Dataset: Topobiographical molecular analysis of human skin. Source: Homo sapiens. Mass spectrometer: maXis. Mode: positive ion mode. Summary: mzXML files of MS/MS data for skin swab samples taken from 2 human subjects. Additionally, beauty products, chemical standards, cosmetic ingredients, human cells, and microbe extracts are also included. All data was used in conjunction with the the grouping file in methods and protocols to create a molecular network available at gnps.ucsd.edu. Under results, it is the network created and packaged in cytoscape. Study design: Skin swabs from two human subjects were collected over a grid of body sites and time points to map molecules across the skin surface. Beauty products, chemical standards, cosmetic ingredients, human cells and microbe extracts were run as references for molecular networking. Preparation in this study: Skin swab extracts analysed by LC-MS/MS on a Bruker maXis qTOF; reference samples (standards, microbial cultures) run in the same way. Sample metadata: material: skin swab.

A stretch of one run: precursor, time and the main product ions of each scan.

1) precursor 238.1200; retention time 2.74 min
70-100%: m/z 120.081
30-70%: m/z 192.102
10-30%: m/z 103.056,173.116,181.010,219.098
0-10%: m/z 86.105,99.042,105.036,109.099,130.063,143.111,148.035,160.050,166.083,167.090,181.079,190.093

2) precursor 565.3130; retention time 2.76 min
70-100%: m/z 547.333
30-70%: m/z 120.082,133.084,159.098,221.083,239.114,253.139,305.140,309.136,323.150,327.185,337.111,365.136,448.042
10-30%: m/z 134.086,247.124,459.276,554.302

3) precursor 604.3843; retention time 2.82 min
70-100%: m/z 587.326
30-70%: m/z 133.084,588.327
10-30%: m/z 123.085,129.058,156.123,175.072,265.138,305.146,335.163,385.859,405.197,407.204,548.285,558.528,589.333,590.336,591.363

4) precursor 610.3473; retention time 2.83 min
70-100%: m/z 267.159
30-70%: m/z 127.049,156.046,177.118,197.105,338.107,367.226,433.508,435.160,488.249,523.767,552.992,559.581,587.326,591.336,597.633,608.383
10-30%: m/z 216.048

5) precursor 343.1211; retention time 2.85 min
70-100%: m/z 181.049
30-70%: m/z 163.076
10-30%: m/z 105.033,182.054,199.057,325.091
0-10%: m/z 97.030,145.049,153.056,155.070,164.078,177.096,185.115,186.163,194.124,289.139,326.096,341.181

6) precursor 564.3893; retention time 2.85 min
70-100%: m/z 547.332
10-30%: m/z 177.116,221.139,548.334
0-10%: m/z 133.084,177.068,178.119,247.937,291.145,307.146,327.205,353.218,365.149,412.747,422.510,503.302,508.012,521.104

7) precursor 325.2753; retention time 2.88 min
70-100%: m/z 285.279
10-30%: m/z 113.135,144.078,163.136,267.268,286.281,303.288
0-10%: m/z 94.045,109.099,137.056,159.136,173.158,262.096,273.097,284.299,302.188,307.164,323.142

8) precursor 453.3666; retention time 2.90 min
70-100%: m/z 94.063,100.112,127.038,128.075,131.085,151.073,153.102,176.111,181.053,182.153,187.005,189.115,209.169,307.081,374.128,375.667,388.148,435.328

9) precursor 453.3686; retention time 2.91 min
70-100%: m/z 100.112,182.153,435.330
30-70%: m/z 112.042,133.085,177.046,183.170,184.102,210.146,255.304,257.089,267.099,288.110,317.186,319.065,320.089,325.163,335.665

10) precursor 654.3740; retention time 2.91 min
70-100%: m/z 337.104,635.384,652.418
30-70%: m/z 129.101,137.059,181.051,201.094,267.105,286.106,394.194,421.444,441.271,447.785,489.176,502.920,562.024,571.205,577.174

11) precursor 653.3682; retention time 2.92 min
70-100%: m/z 337.100,635.385,650.379
30-70%: m/z 179.134,203.106,225.107,284.008,309.187,340.175,341.195,355.117,379.171,409.120,421.158,483.590,525.132,559.985,600.636

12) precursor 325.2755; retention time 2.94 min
70-100%: m/z 163.134,285.279
30-70%: m/z 107.072
10-30%: m/z 109.101,249.260,286.278,303.288,323.146
0-10%: m/z 95.087,159.075,159.138,163.072,201.190,209.123,244.114,267.270,281.167,323.193

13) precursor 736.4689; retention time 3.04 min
70-100%: m/z 719.403
30-70%: m/z 720.405
10-30%: m/z 100.050,127.085,194.165,204.108,207.121,303.129,409.224,411.227,493.981,529.195,531.305,623.303,676.624,698.881,732.790,733.498

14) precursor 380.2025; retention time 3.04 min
70-100%: m/z 248.141
10-30%: m/z 133.084,144.081,150.066,249.143,305.163,371.191
0-10%: m/z 101.026,107.088,111.042,139.058,195.125,199.128,219.115,230.112,263.148,347.171,365.236

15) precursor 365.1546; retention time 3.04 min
70-100%: m/z 236.140
30-70%: m/z 148.048,167.067
10-30%: m/z 104.058,104.999,170.059,181.090,188.105,195.120,197.116,217.109,246.156,252.197,270.048,315.125,319.087,362.687,363.180

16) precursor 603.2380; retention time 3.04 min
70-100%: m/z 112.086,143.120,365.126,415.152,575.303,589.862
30-70%: m/z 120.084,127.044,145.064,245.071,310.060,354.709,368.221,384.146,468.181,475.202,480.142,490.774

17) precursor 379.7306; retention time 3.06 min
70-100%: m/z 248.140
30-70%: m/z 371.197
10-30%: m/z 189.114,249.143,310.091,360.211,368.708,371.703
0-10%: m/z 150.068,171.099,177.110,261.134,276.132,277.096,316.209,343.212,347.174,373.697

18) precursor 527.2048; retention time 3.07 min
70-100%: m/z 181.049
30-70%: m/z 182.053
10-30%: m/z 138.031,153.053,170.069,185.082,186.084,199.062,211.094,325.087,331.160,337.107,343.104,344.108,365.139,525.265
0-10%: m/z 223.077,440.082

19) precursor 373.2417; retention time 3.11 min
70-100%: m/z 211.169
30-70%: m/z 193.159
10-30%: m/z 109.101,119.085,123.078,135.116,175.147,194.162,212.172
0-10%: m/z 107.087,109.066,133.086,133.102,143.111,144.071,155.100,163.108,213.179

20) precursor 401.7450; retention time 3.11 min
70-100%: m/z 393.208
10-30%: m/z 133.086,349.182,382.221,382.723,390.732,391.236,393.714,394.214,395.732
0-10%: m/z 177.115,189.126,305.156,308.103,379.721,384.739,400.150,400.215

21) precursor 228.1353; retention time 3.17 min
70-100%: m/z 149.060
10-30%: m/z 105.033,150.061
0-10%: m/z 105.069,106.043,113.968,123.042,134.112,142.966,147.117,153.087,155.108,159.138,163.024,186.956,191.144,207.135,211.090

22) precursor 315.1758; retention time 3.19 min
70-100%: m/z 107.049
30-70%: m/z 133.065,149.060
10-30%: m/z 105.031,105.069,134.067,141.051,149.023,177.088,211.141
0-10%: m/z 108.092,109.028,178.114,189.077,201.083,253.089,279.134,282.947

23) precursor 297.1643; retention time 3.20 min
70-100%: m/z 257.246
30-70%: m/z 133.065,275.259
10-30%: m/z 107.048,181.157,193.125,237.084,239.236,258.249,279.136,282.178
0-10%: m/z 97.067,125.136,139.112,163.150,177.126,195.139,263.109

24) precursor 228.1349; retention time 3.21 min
70-100%: m/z 149.060
10-30%: m/z 105.033,150.064,186.955
0-10%: m/z 111.043,125.100,141.049,149.024,163.947,167.106,181.116,181.953,191.149,192.113,206.095,210.182,211.099,213.115

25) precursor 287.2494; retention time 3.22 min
70-100%: m/z 184.170
30-70%: m/z 285.279
10-30%: m/z 185.171
0-10%: m/z 103.078,109.103,113.060,123.080,129.092,131.106,143.111,149.133,150.979,151.112,167.140,231.145,254.159,258.069,259.150

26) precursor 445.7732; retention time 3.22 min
70-100%: m/z 233.079
30-70%: m/z 234.081,437.237
0-10%: m/z 122.068,129.058,131.074,235.085,236.087,273.131,296.150,303.188,351.101,429.226,434.756,435.258,435.809,437.737,438.235

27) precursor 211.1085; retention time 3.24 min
70-100%: m/z 149.060
30-70%: m/z 105.034
10-30%: m/z 150.064
0-10%: m/z 99.048,106.037,117.085,124.049,135.120,147.050,150.972,151.065,151.131,175.116,188.091,191.114,193.125,193.908,197.018

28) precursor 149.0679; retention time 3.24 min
70-100%: m/z 105.034
10-30%: m/z 104.924,109.099,112.991,132.007

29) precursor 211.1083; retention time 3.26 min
70-100%: m/z 149.060
10-30%: m/z 105.034,150.063
0-10%: m/z 106.037

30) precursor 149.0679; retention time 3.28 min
70-100%: m/z 105.033
10-30%: m/z 106.037,118.010

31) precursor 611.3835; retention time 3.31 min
70-100%: m/z 608.846
30-70%: m/z 600.339,601.340,609.348
10-30%: m/z 133.086,327.203,331.175,337.102,349.179,437.239,564.686,600.836,602.260,608.324,609.852
0-10%: m/z 87.043,296.157,460.559

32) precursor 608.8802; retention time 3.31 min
70-100%: m/z 597.860,600.334,600.834,601.336,606.373,606.872
30-70%: m/z 133.086,217.101,261.133,268.153,305.156,349.195,365.139,366.132,589.341,598.360,607.231,607.368

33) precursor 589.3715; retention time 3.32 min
70-100%: m/z 586.833
30-70%: m/z 89.067,117.001,133.084,147.101,177.110,195.128,201.128,339.200,360.208,365.138,391.735,553.722,567.340,578.833,579.324,587.334,587.835

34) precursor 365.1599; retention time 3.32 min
70-100%: m/z 251.125,309.164
30-70%: m/z 121.038,150.098,178.119,209.178,225.086,265.088,275.063,285.185,301.076,309.200,319.687,347.663,354.177
10-30%: m/z 124.044,207.095,289.140

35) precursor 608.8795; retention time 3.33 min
70-100%: m/z 606.371
30-70%: m/z 133.086,597.852,598.360,598.856,600.334,600.835,606.870,607.373
10-30%: m/z 135.101,177.109,239.145,285.112,350.184,445.730,586.304,601.332,601.846

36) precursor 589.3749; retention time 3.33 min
70-100%: m/z 133.085,209.083,239.151,337.096,587.831
30-70%: m/z 229.076,240.151,279.170,281.124,284.065,299.192,360.714,365.142,366.141,448.774,530.092,552.530,586.834

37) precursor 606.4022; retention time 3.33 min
70-100%: m/z 133.085,600.328
30-70%: m/z 331.171,337.102,437.239,481.263,525.277,597.861,598.852,600.832,601.335
10-30%: m/z 155.077,182.162,261.148,428.135,445.541,465.132,582.244

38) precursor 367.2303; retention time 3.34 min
70-100%: m/z 365.137
10-30%: m/z 251.125,293.135,309.167,365.195
0-10%: m/z 110.071,167.062,170.150,202.110,203.095,233.108,235.137,268.192,310.166,311.181,340.267,348.175,364.670

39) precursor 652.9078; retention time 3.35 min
70-100%: m/z 650.396
30-70%: m/z 337.104,338.096,650.898,651.396
10-30%: m/z 133.083,225.114,277.118,335.181,371.227,393.201,394.209,560.536,599.272,641.881,642.392,644.354,644.866

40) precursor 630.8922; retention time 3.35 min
70-100%: m/z 620.379,622.850,628.379,628.889,629.378
30-70%: m/z 133.086,393.211,611.363,619.866,622.347
10-30%: m/z 177.110,200.111,209.083,349.182,365.136,366.147,589.535,620.862

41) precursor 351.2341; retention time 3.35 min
70-100%: m/z 219.160,235.093
30-70%: m/z 107.079,121.040,135.078,136.078,137.089,155.106,185.090,189.006,215.143,217.090,256.226,289.137,292.364,308.151,349.157,349.196

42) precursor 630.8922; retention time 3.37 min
70-100%: m/z 628.384,628.882
30-70%: m/z 133.087,437.227,619.869,622.344,622.856
10-30%: m/z 177.118,205.046,261.128,283.178,288.157,349.184,365.134,366.135,561.280,627.183,629.390

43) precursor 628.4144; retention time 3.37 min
70-100%: m/z 619.874
30-70%: m/z 259.115,365.130,437.237,620.370,622.344,622.849
10-30%: m/z 109.072,169.054,185.077,217.040,241.194,243.171,481.267,553.643,560.319,622.792,623.839

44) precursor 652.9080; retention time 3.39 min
70-100%: m/z 641.882,650.393,650.900,651.397
30-70%: m/z 177.115,642.385,642.891,644.360,644.861
10-30%: m/z 133.085,243.122,305.158,337.104,481.254,525.292,633.871,650.221,651.080

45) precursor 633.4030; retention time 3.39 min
70-100%: m/z 630.860
30-70%: m/z 95.049,113.063,133.084,163.082,169.096,205.041,235.088,244.148,316.174,331.117,365.140,389.134,393.216,536.810,558.330,602.362,630.344

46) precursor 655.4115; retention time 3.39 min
70-100%: m/z 652.874,653.370
30-70%: m/z 653.875
10-30%: m/z 133.086,261.132,305.161,338.108,393.201,644.358,644.859,652.344
0-10%: m/z 223.107,274.131,300.163,437.238,481.257,562.835,640.973

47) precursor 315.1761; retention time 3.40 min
70-100%: m/z 279.137
10-30%: m/z 105.034,107.049,131.047,133.062,149.060,211.075,223.071,225.091,237.092,280.140,297.148
0-10%: m/z 109.067,115.053,128.060,149.022,177.093,212.079

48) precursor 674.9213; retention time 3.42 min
70-100%: m/z 672.410,672.910
30-70%: m/z 663.895,666.878,673.412
10-30%: m/z 133.086,177.111,181.051,239.126,271.103,331.153,335.187,337.109,344.114,437.235,664.401,666.374,672.253

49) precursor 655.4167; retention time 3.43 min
70-100%: m/z 133.085,652.870
30-70%: m/z 111.051,177.113,279.084,300.132,316.213,352.212,358.109,365.138,391.232,419.216,431.136,446.251,621.255,636.451,644.867,653.376

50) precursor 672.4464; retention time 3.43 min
70-100%: m/z 133.087,181.050,313.097,393.207,437.240,664.403,666.376
30-70%: m/z 151.041,195.123,342.155,343.104,377.879,495.290,525.296,612.343,638.353,657.278,663.898

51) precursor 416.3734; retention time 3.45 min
70-100%: m/z 197.778,373.155,414.261
30-70%: m/z 98.092,123.045,133.101,135.039,171.017,177.105,183.100,191.138,195.074,207.058,210.110,211.031,237.969,265.040,413.272

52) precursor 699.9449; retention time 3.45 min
70-100%: m/z 697.401
30-70%: m/z 696.900
10-30%: m/z 133.088,323.143,389.150,437.234,525.287,549.286,688.386,688.882,697.908
0-10%: m/z 349.184,421.203,481.248,697.246,698.259,698.352,698.399

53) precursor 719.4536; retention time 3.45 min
70-100%: m/z 716.438,716.943
30-70%: m/z 115.036,133.085,177.106,203.135,300.108,343.102,349.188,375.205,393.203,698.230,707.932,710.390,717.444
10-30%: m/z 381.186,457.142,531.274

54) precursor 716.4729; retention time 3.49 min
70-100%: m/z 133.087,261.134,305.152
30-70%: m/z 287.147,343.096,387.238,417.255,437.240,459.216,488.231,525.281,526.966,569.316,569.790,707.928,708.927,710.406,711.389

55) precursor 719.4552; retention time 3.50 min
70-100%: m/z 133.084,716.431,716.934,717.931
30-70%: m/z 155.071,166.090,233.078,343.108,393.207,437.238,451.256,707.904,710.410,710.891,716.232,717.223,717.430,717.490

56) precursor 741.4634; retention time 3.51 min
70-100%: m/z 738.943
30-70%: m/z 525.295,738.454,739.452,739.956
10-30%: m/z 143.089,199.104,239.146,243.119,269.156,305.155,351.015,353.085,419.233,481.263,526.304,729.946,739.051

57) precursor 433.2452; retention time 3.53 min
70-100%: m/z 307.170
30-70%: m/z 361.179
10-30%: m/z 107.048,131.048,133.046,133.061,173.099,187.112,203.067,212.118,213.125,308.173,349.181,379.191
0-10%: m/z 145.064,249.144,283.167,403.135

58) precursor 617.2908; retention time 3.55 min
70-100%: m/z 284.167,309.176,335.214,349.174,614.238
30-70%: m/z 97.030,126.101,157.096,173.132,181.010,197.121,203.103,212.109,232.129,277.820,285.179,295.100,524.308

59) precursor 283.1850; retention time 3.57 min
70-100%: m/z 107.049
10-30%: m/z 108.053,133.063,147.081,189.126
0-10%: m/z 97.099,101.058,103.077,110.104,137.098,139.109,163.145,167.152,177.179,211.081,247.240,262.128,281.156

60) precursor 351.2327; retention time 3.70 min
70-100%: m/z 349.167,349.196
30-70%: m/z 131.085,134.068,136.991,146.063,153.090,165.084,167.075,183.108,191.061,191.147,199.114,203.064,212.121,246.056,283.000,315.213

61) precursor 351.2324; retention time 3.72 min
70-100%: m/z 349.197
30-70%: m/z 145.106,264.063,349.304
10-30%: m/z 103.053,133.082,168.104,181.085,183.102,210.142,211.137,217.046,235.097,235.165,255.075,290.684,299.168,331.207

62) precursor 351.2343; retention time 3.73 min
70-100%: m/z 349.195
30-70%: m/z 211.137
10-30%: m/z 103.061,124.075,143.082,186.090,194.085,198.147,209.132,210.165,215.070,226.957,249.150,293.172,307.217,318.072,324.024,349.162

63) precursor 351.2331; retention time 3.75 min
70-100%: m/z 349.164,349.198
30-70%: m/z 211.135,249.106,249.144
10-30%: m/z 93.068,107.094,120.066,123.114,151.038,154.068,191.149,195.117,210.041,235.128,261.112,273.144,283.197

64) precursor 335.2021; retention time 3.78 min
70-100%: m/z 333.197
30-70%: m/z 93.068,105.036,106.036,120.075,120.959,149.058,150.077,167.072,171.103,172.116,209.943,218.066,219.168,235.164,272.164,315.125,317.232

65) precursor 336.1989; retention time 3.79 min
70-100%: m/z 120.077,125.098,150.064,213.115,251.097,265.250,272.170,278.055,292.255,308.836
30-70%: m/z 121.062,121.086,135.083,165.128,183.097,216.972,306.169,334.159

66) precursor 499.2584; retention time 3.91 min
70-100%: m/z 261.110
10-30%: m/z 262.113,263.113
0-10%: m/z 114.106,133.062,149.094,159.080,159.116,173.087,226.215,251.158,281.163,287.169,297.163,355.761,365.134,384.165,488.332

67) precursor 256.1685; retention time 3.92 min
70-100%: m/z 163.075
10-30%: m/z 105.032,159.136,164.082,212.198
0-10%: m/z 100.077,103.075,104.975,107.088,123.056,123.114,149.138,151.079,158.184,159.000,196.065,201.181,239.126

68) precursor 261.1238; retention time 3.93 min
70-100%: m/z 125.096,155.074,178.072,187.040
30-70%: m/z 112.038,113.036,119.090,134.070,169.085,171.017,181.120,182.020,209.157,219.089,225.147,229.007,230.100,259.095

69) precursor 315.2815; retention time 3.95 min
70-100%: m/z 212.201
10-30%: m/z 149.060,213.205
0-10%: m/z 149.023,150.061,157.056,159.113,161.055,167.126,189.159,201.111,203.067,209.114,271.101,276.202,278.055,298.237,313.134

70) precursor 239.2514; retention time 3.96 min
70-100%: m/z 163.075
30-70%: m/z 105.033
10-30%: m/z 164.077,237.111
0-10%: m/z 106.035,122.061,135.041,153.092,165.081,172.074,181.061

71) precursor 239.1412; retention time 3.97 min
70-100%: m/z 163.076
30-70%: m/z 105.033
10-30%: m/z 164.078
0-10%: m/z 106.037,107.047,117.092,121.101,125.058,135.047,145.064,151.150,165.082,199.072,207.098,209.068,219.112,221.119,222.160

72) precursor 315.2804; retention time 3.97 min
70-100%: m/z 212.200
30-70%: m/z 149.061
10-30%: m/z 105.035,313.166
0-10%: m/z 121.029,133.098,149.026,183.100,193.128,213.205,233.153,236.936,255.091,257.191,273.233,296.177,313.102,313.218

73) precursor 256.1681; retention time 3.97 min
70-100%: m/z 163.076
10-30%: m/z 105.033,164.080
0-10%: m/z 103.073,106.039,107.086,115.078,122.103,123.045,129.126,177.176,181.162,185.155,203.934,219.212,223.207,239.130,246.137

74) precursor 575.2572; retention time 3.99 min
70-100%: m/z 337.103
30-70%: m/z 261.110
10-30%: m/z 155.086,197.015,262.111,338.107,340.070
0-10%: m/z 111.045,183.148,188.099,190.998,214.057,217.154,227.083,234.997,301.111,335.127,454.219
